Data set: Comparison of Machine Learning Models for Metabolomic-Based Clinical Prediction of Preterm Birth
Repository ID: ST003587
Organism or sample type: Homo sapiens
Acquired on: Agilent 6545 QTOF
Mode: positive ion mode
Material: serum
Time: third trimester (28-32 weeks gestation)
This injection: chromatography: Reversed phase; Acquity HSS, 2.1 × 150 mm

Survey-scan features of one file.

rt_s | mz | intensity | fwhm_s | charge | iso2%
215 | 113.059 | 6.2e3 | 3 | 1 | -
215 | 150.044 | 5.5e3 | 3 | 2 | -
215 | 263.136 | 4.2e3 | 3 | 1 | -
215 | 103.089 | 1.7e4 | 3 | - | -
215 | 121.089 | 1.2e4 | 3 | 1 | -
215 | 209.128 | 7.0e3 | 3 | 1 | -
215 | 227.089 | 5.5e3 | 5 | - | -
215 | 126.091 | 4.7e3 | 3 | - | -
217 | 201.110 | 5.0e4 | 5 | 1 | -
217 | 182.079 | 1.4e4 | 3 | - | -
217 | 199.057 | 5.7e3 | 4 | - | -
217 | 181.084 | 1.5e4 | 3 | - | -
218 | 221.078 | 8.4e3 | 6 | 1 | -
218 | 199.094 | 5.8e3 | 3 | 1 | -
218 | 183.062 | 7.5e3 | 3 | 1 | -
219 | 215.089 | 1.7e4 | 3 | 1 | -
220 | 114.092 | 5.0e5 | 3 | 1 | -
220 | 136.074 | 1.8e5 | 3 | 1 | -
220 | 227.175 | 6.4e3 | 3 | 1 | -
220 | 249.157 | 6.2e3 | 3 | 1 | -
220 | 97.036 | 4.7e3 | 4 | - | -
221 | 102.091 | 8.2e3 | 4 | - | -
222 | 277.152 | 3.6e4 | 3 | 1 | -
223 | 305.156 | 3.0e4 | 3 | 1 | 1
223 | 217.097 | 5.4e3 | 3 | 1 | -
223 | 231.120 | 4.6e4 | 3 | 1 | -
224 | 131.049 | 5.1e3 | 4 | - | -
224 | 81.017 | 4.2e3 | 4 | - | -
224 | 141.091 | 1.3e5 | 3 | 1 | -
224 | 95.086 | 2.2e4 | 3 | 1 | -
224 | 101.530 | 2.1e4 | 4 | - | -
224 | 123.080 | 2.0e4 | 3 | 1 | -
224 | 225.043 | 8.6e3 | 3 | 1 | -
224 | 163.073 | 7.6e3 | 3 | 1 | -
224 | 142.054 | 7.2e3 | 3 | - | -
224 | 180.578 | 6.7e3 | 3 | - | -
224 | 230.106 | 6.2e3 | 2 | 2 | -
224 | 122.044 | 5.7e3 | 4 | - | -
224 | 160.064 | 4.7e3 | 2 | 2 | -
224 | 227.089 | 1.9e4 | 3 | 1 | -
226 | 374.204 | 1.5e4 | 3 | 1 | -
226 | 213.073 | 8.3e3 | 3 | 1 | -
226 | 159.113 | 6.6e3 | 3 | 1 | -
227 | 261.120 | 1.3e4 | 3 | 1 | -
227 | 225.110 | 3.0e4 | 11 | 1 | -
227 | 195.099 | 9.1e3 | 4 | 1 | -
228 | 185.078 | 5.2e3 | 3 | 1 | -
229 | 205.083 | 6.8e3 | 3 | - | -
229 | 171.112 | 6.1e3 | 4 | 1 | -
229 | 430.230 | 4.7e3 | 11 | - | -
229 | 453.244 | 2.3e4 | 3 | 2 | -
230 | 130.159 | 3.7e4 | 3 | 1 | -
230 | 527.283 | 2.2e4 | 9 | 1 | -
230 | 179.067 | 2.3e4 | 4 | 1 | -
231 | 211.094 | 4.1e4 | 4 | 1 | -
231 | 247.144 | 5.2e3 | 3 | 1 | -
232 | 275.146 | 1.4e4 | 4 | 1 | -
232 | 181.084 | 7.3e3 | 4 | - | -
232 | 197.078 | 6.6e3 | 6 | - | -
232 | 209.078 | 6.5e3 | 6 | 1 | -
233 | 299.145 | 4.4e3 | 5 | - | -
233 | 195.099 | 7.2e3 | 3 | - | -
234 | 253.154 | 9.4e3 | 3 | 1 | -
234 | 193.047 | 7.7e3 | 4 | 1 | -
235 | 201.110 | 7.4e4 | 3 | 1 | 1
236 | 316.211 | 2.6e4 | 3 | 1 | 1
236 | 171.112 | 1.0e4 | 3 | 1 | -
236 | 144.101 | 5.0e3 | 3 | 1 | -
236 | 234.110 | 1.1e5 | 6 | 1 | 1
236 | 125.059 | 7.8e3 | 3 | 1 | -
236 | 225.159 | 5.9e3 | 4 | 1 | -
237 | 239.125 | 7.3e4 | 3 | 1 | 1
237 | 349.182 | 1.9e4 | 3 | 1 | 3
237 | 123.080 | 5.3e3 | 3 | - | -
237 | 182.115 | 4.5e3 | 3 | - | -
238 | 122.060 | 5.0e4 | 3 | 1 | -
238 | 277.151 | 6.5e3 | 4 | 1 | -
238 | 263.073 | 8.2e3 | 3 | 1 | -
238 | 192.063 | 7.7e3 | 3 | - | -
238 | 202.048 | 9.3e3 | 3 | 1 | -
239 | 515.282 | 4.1e3 | 7 | 1 | -
239 | 261.120 | 1.0e4 | 3 | 1 | -
239 | 183.101 | 4.2e3 | 8 | - | -
239 | 223.094 | 7.5e4 | 7 | 1 | -
239 | 217.097 | 1.7e4 | 3 | 1 | -
240 | 144.081 | 7.8e3 | 3 | 1 | -
240 | 195.090 | 8.4e4 | 3 | - | -
240 | 175.034 | 8.4e3 | 5 | 1 | -
240 | 541.298 | 5.0e3 | 16 | 1 | -
240 | 189.013 | 4.2e3 | 3 | - | -
241 | 656.361 | 7.8e3 | 6 | 1 | 6
241 | 180.099 | 7.6e3 | 6 | - | -
241 | 199.057 | 8.3e3 | 3 | 1 | -
241 | 290.159 | 4.8e3 | 3 | - | -
242 | 245.135 | 2.1e4 | 4 | 1 | -
242 | 239.088 | 5.8e3 | 4 | 1 | -
242 | 638.351 | 2.8e4 | 10 | 1 | -
242 | 156.081 | 1.6e4 | 4 | - | -
243 | 197.078 | 6.6e4 | 3 | 1 | -
243 | 196.095 | 1.6e4 | 3 | - | -
243 | 167.068 | 1.1e4 | 3 | 1 | -
243 | 272.185 | 5.1e3 | 3 | 1 | -
244 | 299.145 | 1.6e4 | 5 | - | -
244 | 485.272 | 2.3e4 | 3 | 1 | 2
244 | 195.099 | 4.7e4 | 3 | - | -
245 | 182.078 | 7.7e3 | 5 | 1 | -
246 | 388.220 | 5.0e4 | 3 | 1 | -
246 | 213.110 | 8.6e4 | 5 | 1 | -
247 | 171.099 | 1.7e4 | 4 | - | -
247 | 319.171 | 6.6e3 | 4 | 1 | -
247 | 209.078 | 5.0e3 | 6 | 1 | -
247 | 317.206 | 4.3e3 | 3 | 1 | -
248 | 264.124 | 6.8e3 | 3 | - | -
248 | 265.121 | 4.0e4 | 3 | 1 | -
249 | 193.083 | 1.3e4 | 3 | 1 | -
249 | 393.208 | 1.2e4 | 3 | 1 | -
250 | 388.220 | 1.4e5 | 3 | 1 | 1
250 | 366.237 | 4.8e3 | 3 | 1 | -
250 | 257.099 | 1.1e5 | 3 | 1 | -
251 | 213.073 | 7.5e3 | 3 | 1 | -
251 | 287.100 | 5.9e3 | 3 | 1 | -
251 | 539.268 | 1.1e4 | 3 | 2 | -
253 | 277.095 | 9.6e3 | 6 | 1 | -
253 | 197.115 | 5.3e3 | 4 | 1 | -
253 | 215.126 | 4.7e5 | 6 | 1 | 1
254 | 239.125 | 8.8e4 | 3 | 1 | 1
254 | 596.340 | 1.5e4 | 4 | - | -
254 | 749.420 | 2.4e4 | 11 | 1 | -
254 | 269.135 | 8.4e3 | 3 | 1 | -
254 | 603.790 | 4.7e4 | 3 | 2 | -
254 | 614.780 | 4.4e3 | 3 | 2 | -
254 | 415.511 | 4.2e3 | 3 | 3 | -
255 | 510.758 | 2.3e4 | 3 | 2 | -
255 | 116.049 | 4.5e3 | 6 | - | -
256 | 767.429 | 1.0e4 | 5 | - | -
256 | 675.817 | 2.9e4 | 3 | 2 | -
256 | 203.139 | 1.8e4 | 3 | 1 | -
256 | 632.300 | 8.8e3 | 3 | 2 | -
257 | 289.161 | 1.5e4 | 6 | 1 | -
257 | 245.135 | 5.4e3 | 3 | 1 | -
257 | 652.366 | 4.8e3 | 17 | 1 | 11
258 | 191.067 | 9.7e3 | 3 | 1 | -
258 | 227.089 | 4.1e3 | 3 | 1 | -
259 | 237.109 | 6.4e4 | 4 | 1 | -
259 | 175.034 | 6.7e3 | 4 | - | -
259 | 363.197 | 4.0e3 | 3 | 1 | -
259 | 596.340 | 2.0e4 | 4 | 1 | 4
259 | 437.234 | 7.1e3 | 3 | 1 | -
259 | 860.488 | 1.5e4 | 10 | 1 | -
261 | 251.125 | 4.0e4 | 3 | 1 | 1
261 | 156.081 | 1.3e4 | 4 | 1 | -
261 | 878.497 | 6.7e3 | 9 | 1 | 10
261 | 733.330 | 3.9e4 | 3 | 2 | -
261 | 744.320 | 6.3e3 | 3 | 2 | -
261 | 501.871 | 5.8e3 | 3 | 3 | -
261 | 489.222 | 4.5e3 | 3 | 3 | -
262 | 301.125 | 1.1e4 | 3 | 1 | -
262 | 154.086 | 4.1e3 | 3 | - | -
263 | 253.104 | 1.6e4 | 4 | 1 | -
264 | 499.288 | 7.3e4 | 9 | 1 | 2
265 | 402.234 | 4.9e3 | 4 | - | -
266 | 223.094 | 7.5e3 | 6 | 1 | -
267 | 971.555 | 6.6e3 | 12 | 1 | -
268 | 707.409 | 1.2e4 | 6 | 1 | -
268 | 193.083 | 5.6e3 | 4 | 1 | -
268 | 241.104 | 5.2e3 | 5 | 1 | -
268 | 481.260 | 4.7e3 | 3 | 1 | -
270 | 245.136 | 1.0e5 | 3 | 1 | 1
270 | 333.187 | 1.2e4 | 5 | 1 | 2
270 | 197.078 | 1.1e4 | 4 | 1 | -
271 | 174.127 | 5.9e3 | 7 | - | -
271 | 818.476 | 7.1e3 | 8 | 1 | 9
272 | 229.105 | 8.7e3 | 4 | - | -
273 | 199.094 | 1.2e4 | 4 | 1 | -
273 | 513.303 | 5.5e3 | 10 | 1 | -
273 | 279.170 | 1.5e4 | 4 | 1 | -
274 | 235.094 | 4.0e4 | 5 | 1 | -
275 | 610.357 | 1.0e5 | 4 | 1 | 3
275 | 211.094 | 6.5e3 | 3 | - | -
276 | 239.125 | 3.9e4 | 3 | 1 | -
276 | 259.151 | 1.4e4 | 10 | 1 | -
278 | 117.549 | 1.0e4 | 4 | - | -
278 | 177.100 | 1.8e6 | 5 | 1 | -
278 | 155.118 | 1.5e5 | 4 | 1 | -
278 | 331.210 | 9.6e4 | 3 | 1 | 1
278 | 345.150 | 9.5e3 | 5 | 1 | -
278 | 128.107 | 8.7e3 | 4 | 1 | -
278 | 174.091 | 8.0e3 | 3 | 2 | -
278 | 150.089 | 8.0e3 | 4 | 1 | -
278 | 104.043 | 4.2e3 | 4 | - | -
278 | 249.109 | 8.9e3 | 6 | 1 | -
278 | 239.088 | 6.2e3 | 4 | 1 | -
278 | 239.070 | 5.6e3 | 4 | 1 | -
278 | 225.073 | 5.1e3 | 4 | 1 | -
281 | 183.062 | 1.8e4 | 3 | 1 | -
281 | 205.044 | 4.8e3 | 3 | 1 | -
281 | 377.213 | 8.0e3 | 5 | 1 | 4
282 | 721.425 | 4.7e4 | 12 | 1 | 5
283 | 267.120 | 1.6e4 | 3 | 1 | -
283 | 269.099 | 1.5e4 | 3 | 1 | -
283 | 229.106 | 4.0e3 | 3 | 1 | -
284 | 313.154 | 1.8e5 | 3 | 1 | 1
284 | 120.080 | 5.3e3 | 3 | - | -
285 | 303.177 | 9.7e3 | 8 | 1 | -
285 | 624.371 | 5.4e3 | 12 | 1 | -
286 | 832.493 | 2.9e4 | 11 | 1 | 6
286 | 735.438 | 4.1e3 | 17 | 1 | -
287 | 255.120 | 4.5e3 | 4 | 1 | -
287 | 239.088 | 4.3e3 | 3 | 1 | -
289 | 253.104 | 4.3e4 | 3 | 1 | -
289 | 139.075 | 2.6e4 | 3 | 1 | -
289 | 251.125 | 4.6e3 | 9 | - | -
290 | 249.109 | 8.4e3 | 3 | 1 | -
290 | 181.084 | 5.4e3 | 6 | - | -
291 | 421.239 | 4.9e3 | 5 | 1 | -
291 | 241.104 | 1.4e4 | 4 | 1 | -
292 | 194.115 | 1.3e4 | 7 | - | -
292 | 116.107 | 5.3e4 | 3 | 1 | -
292 | 943.561 | 1.4e4 | 13 | 1 | 11
293 | 271.060 | 4.3e3 | 3 | 1 | -
293 | 252.120 | 4.1e3 | 3 | - | -
293 | 225.073 | 6.9e4 | 4 | 1 | -
294 | 153.055 | 4.5e3 | 3 | 1 | -
295 | 227.089 | 1.7e4 | 3 | 1 | -
295 | 239.125 | 4.8e4 | 3 | 1 | 1
296 | 347.203 | 1.3e4 | 7 | 1 | 2
298 | 191.067 | 2.4e4 | 3 | 1 | -
301 | 271.114 | 4.7e3 | 4 | 1 | -
303 | 193.084 | 4.4e4 | 3 | 1 | -
303 | 235.094 | 1.0e4 | 3 | 1 | -
303 | 205.083 | 2.2e4 | 3 | 1 | -
305 | 271.151 | 1.0e4 | 5 | 1 | -
305 | 391.229 | 1.2e4 | 7 | 1 | -
305 | 241.104 | 6.2e3 | 3 | 1 | -
305 | 221.114 | 5.5e3 | 4 | - | -
305 | 128.107 | 6.9e4 | 6 | - | -
306 | 273.167 | 2.1e5 | 5 | 1 | 1
308 | 207.062 | 1.4e4 | 3 | 1 | -
308 | 239.088 | 4.3e3 | 3 | 1 | -
312 | 142.123 | 7.0e4 | 3 | 1 | -
312 | 251.125 | 1.7e4 | 8 | 1 | -
313 | 271.115 | 2.8e5 | 3 | 1 | 1
313 | 435.255 | 8.1e3 | 7 | 1 | -
313 | 207.099 | 7.4e3 | 3 | 1 | -
315 | 229.141 | 2.8e5 | 11 | 1 | 1
315 | 239.089 | 4.0e4 | 3 | 1 | -
316 | 709.775 | 1.0e4 | 3 | 2 | -
316 | 717.758 | 8.5e3 | 3 | 2 | -
316 | 720.767 | 8.0e3 | 3 | 2 | -
316 | 317.192 | 4.2e3 | 9 | - | -
316 | 698.784 | 8.9e3 | 3 | 2 | -
316 | 130.123 | 4.5e3 | 3 | 1 | -
317 | 297.130 | 6.9e3 | 4 | 1 | -
319 | 261.109 | 1.7e4 | 3 | 1 | -
320 | 479.281 | 5.0e3 | 7 | 1 | -
321 | 267.156 | 7.0e3 | 3 | 1 | -
321 | 221.114 | 4.3e3 | 4 | - | -
322 | 227.125 | 4.6e3 | 5 | 1 | -
322 | 325.125 | 8.5e3 | 3 | 1 | -
323 | 361.218 | 8.4e3 | 8 | 1 | -
323 | 215.065 | 4.4e3 | 10 | 1 | -
324 | 218.211 | 1.1e4 | 3 | 1 | -
324 | 111.080 | 1.6e4 | 9 | 1 | -
325 | 285.130 | 3.9e4 | 3 | 1 | 1
325 | 223.130 | 5.6e3 | 3 | 1 | -
325 | 193.084 | 6.7e4 | 11 | 1 | -
327 | 237.109 | 6.0e3 | 4 | 1 | -
327 | 185.115 | 2.9e5 | 3 | 1 | -
329 | 241.104 | 7.2e3 | 3 | 1 | -
330 | 314.120 | 5.9e3 | 3 | - | -
330 | 191.067 | 5.5e3 | 4 | 1 | -
330 | 405.244 | 1.0e4 | 8 | 1 | 3
331 | 313.161 | 2.8e4 | 3 | 1 | 1
331 | 227.125 | 4.0e3 | 4 | 1 | -
332 | 255.120 | 5.3e4 | 4 | 1 | -
334 | 154.122 | 4.6e3 | 3 | 1 | -
335 | 269.135 | 1.2e4 | 3 | 1 | -
335 | 241.104 | 7.2e3 | 3 | 1 | -
335 | 160.991 | 4.8e3 | 3 | 1 | -
336 | 257.136 | 7.5e4 | 5 | 1 | 1
336 | 241.068 | 7.2e3 | 3 | 1 | -
337 | 249.109 | 8.5e3 | 5 | 1 | -
337 | 449.271 | 8.9e3 | 8 | - | -
338 | 221.078 | 8.2e3 | 3 | 1 | -
338 | 173.117 | 4.7e3 | 3 | 1 | -
339 | 195.099 | 5.5e4 | 3 | 1 | -
341 | 251.138 | 3.4e4 | 3 | 1 | -
342 | 128.107 | 9.7e3 | 3 | 1 | -
342 | 385.146 | 6.7e3 | 3 | 1 | -
342 | 220.131 | 4.7e3 | 3 | - | -
343 | 493.297 | 7.2e3 | 7 | - | -
344 | 229.141 | 1.2e5 | 3 | 1 | 1
344 | 179.104 | 7.5e3 | 4 | 1 | -
344 | 333.143 | 1.2e4 | 3 | 1 | 3
346 | 285.167 | 3.6e4 | 3 | 1 | 1
346 | 255.120 | 9.2e3 | 5 | 1 | -
346 | 253.141 | 4.5e3 | 4 | 1 | -
347 | 205.060 | 3.1e4 | 3 | 1 | -
347 | 210.112 | 6.5e3 | 3 | 1 | -
348 | 331.208 | 2.3e4 | 6 | 1 | -
349 | 537.323 | 4.9e3 | 8 | 1 | -
350 | 249.109 | 1.0e4 | 4 | 1 | -
351 | 210.102 | 5.6e4 | 3 | 2 | -
351 | 305.161 | 2.6e4 | 2 | 2 | -
351 | 213.110 | 2.5e4 | 4 | 1 | -
351 | 275.079 | 1.6e4 | 4 | 1 | -
351 | 135.554 | 1.2e4 | 5 | - | -
351 | 465.199 | 9.7e3 | 3 | 1 | -
351 | 173.117 | 9.4e3 | 3 | 1 | -
351 | 131.001 | 8.1e3 | 4 | - | -
352 | 292.069 | 4.1e3 | 5 | - | -
353 | 241.104 | 1.0e4 | 4 | 1 | -
354 | 239.125 | 9.7e3 | 6 | 1 | -
355 | 130.123 | 1.4e5 | 3 | 1 | -
355 | 473.197 | 4.4e3 | 3 | 1 | -
355 | 171.149 | 1.4e5 | 3 | 1 | -
355 | 193.131 | 9.7e4 | 3 | 1 | -
357 | 199.130 | 1.2e4 | 4 | 1 | -
357 | 273.166 | 4.1e3 | 3 | 1 | -
357 | 179.104 | 4.5e3 | 4 | 1 | -
358 | 233.079 | 9.5e4 | 3 | 1 | 1
359 | 419.260 | 6.0e3 | 9 | - | -
360 | 333.143 | 9.0e3 | 3 | 1 | 4
362 | 463.286 | 6.5e3 | 9 | - | -
363 | 203.104 | 1.4e4 | 3 | 1 | -
364 | 213.110 | 2.3e4 | 3 | - | -
365 | 199.131 | 9.7e4 | 3 | 1 | -
365 | 207.099 | 7.4e3 | 4 | 1 | -
365 | 309.130 | 5.5e3 | 4 | 1 | -
366 | 269.136 | 2.0e5 | 3 | 1 | 1
366 | 229.143 | 1.6e4 | 3 | 1 | -
367 | 239.089 | 4.5e4 | 3 | 1 | 1
368 | 507.312 | 7.0e3 | 8 | 1 | -
368 | 255.120 | 4.1e3 | 3 | 1 | 10
370 | 213.110 | 3.6e4 | 4 | 1 | -
372 | 551.338 | 5.9e3 | 8 | - | -
374 | 233.114 | 4.4e3 | 6 | 1 | -
376 | 221.114 | 6.2e3 | 9 | - | -
376 | 595.364 | 4.4e3 | 8 | - | -
377 | 197.078 | 1.4e4 | 3 | 1 | -
378 | 144.138 | 2.8e4 | 3 | 1 | -
379 | 267.120 | 9.4e3 | 3 | 1 | -
386 | 191.104 | 1.8e4 | 12 | - | -
386 | 337.161 | 7.7e3 | 4 | 1 | -
387 | 180.102 | 5.5e4 | 3 | 1 | -
387 | 134.096 | 6.0e3 | 4 | - | -
387 | 315.177 | 9.5e3 | 5 | 1 | -
387 | 293.135 | 9.2e3 | 4 | 1 | -
389 | 246.242 | 4.1e3 | 3 | 1 | -
395 | 121.089 | 4.9e3 | 4 | - | -
395 | 194.118 | 2.1e5 | 4 | 1 | -
395 | 148.112 | 1.6e4 | 3 | 1 | -
397 | 224.128 | 1.5e4 | 3 | 1 | -
397 | 233.115 | 7.9e3 | 5 | 1 | -
397 | 283.151 | 4.2e4 | 3 | 1 | -
397 | 255.156 | 1.3e4 | 5 | 1 | -
397 | 193.120 | 6.5e3 | 4 | - | -
398 | 565.354 | 4.7e3 | 9 | 1 | -
402 | 327.177 | 1.2e4 | 5 | 1 | -
403 | 119.085 | 6.0e3 | 3 | 1 | -
404 | 399.161 | 2.8e4 | 3 | 1 | 2
405 | 295.150 | 7.5e3 | 5 | 1 | -
408 | 144.138 | 2.8e4 | 3 | 1 | -
408 | 237.109 | 4.8e3 | 8 | - | -
409 | 193.120 | 6.2e3 | 3 | - | -
409 | 267.120 | 5.3e3 | 3 | 1 | -
411 | 269.135 | 1.6e4 | 3 | 1 | -
411 | 311.182 | 7.7e4 | 3 | 1 | 1
414 | 264.156 | 1.2e4 | 3 | 1 | -
415 | 235.131 | 7.7e4 | 5 | 1 | -
416 | 225.110 | 3.1e4 | 4 | 1 | -
416 | 247.091 | 1.1e4 | 4 | 1 | -
416 | 141.554 | 6.3e3 | 4 | - | -
416 | 185.117 | 6.2e3 | 3 | 1 | -
416 | 241.074 | 4.2e3 | 3 | 1 | -
416 | 212.020 | 1.3e4 | 4 | 1 | 7
416 | 266.172 | 1.5e4 | 3 | 1 | -
416 | 237.145 | 8.5e3 | 5 | 1 | -
417 | 213.146 | 4.3e3 | 4 | 1 | -
419 | 299.109 | 2.2e4 | 3 | 1 | -
423 | 233.114 | 5.2e3 | 4 | 1 | -
424 | 261.109 | 5.8e3 | 3 | 1 | -
426 | 213.146 | 6.5e4 | 3 | 1 | -
426 | 279.156 | 1.5e4 | 4 | 1 | -
426 | 253.104 | 5.1e3 | 4 | 1 | -
429 | 341.192 | 4.2e3 | 6 | 1 | -
429 | 263.124 | 4.1e3 | 4 | 1 | -
431 | 177.583 | 1.4e4 | 4 | 2 | -
431 | 297.167 | 1.2e6 | 4 | 1 | 1
431 | 257.174 | 6.7e4 | 3 | 1 | 1
431 | 275.185 | 5.8e4 | 3 | 1 | 1
431 | 571.344 | 1.5e4 | 2 | 1 | 4
431 | 319.148 | 1.4e4 | 3 | 1 | -
431 | 593.326 | 1.1e4 | 2 | 1 | 4
431 | 313.132 | 5.5e3 | 4 | 1 | -
431 | 157.070 | 5.3e3 | 4 | 2 | -
431 | 294.158 | 4.6e3 | 3 | 2 | -
436 | 238.132 | 1.3e4 | 3 | 2 | -
436 | 201.148 | 1.5e4 | 3 | 1 | -
436 | 149.570 | 8.4e3 | 4 | - | -
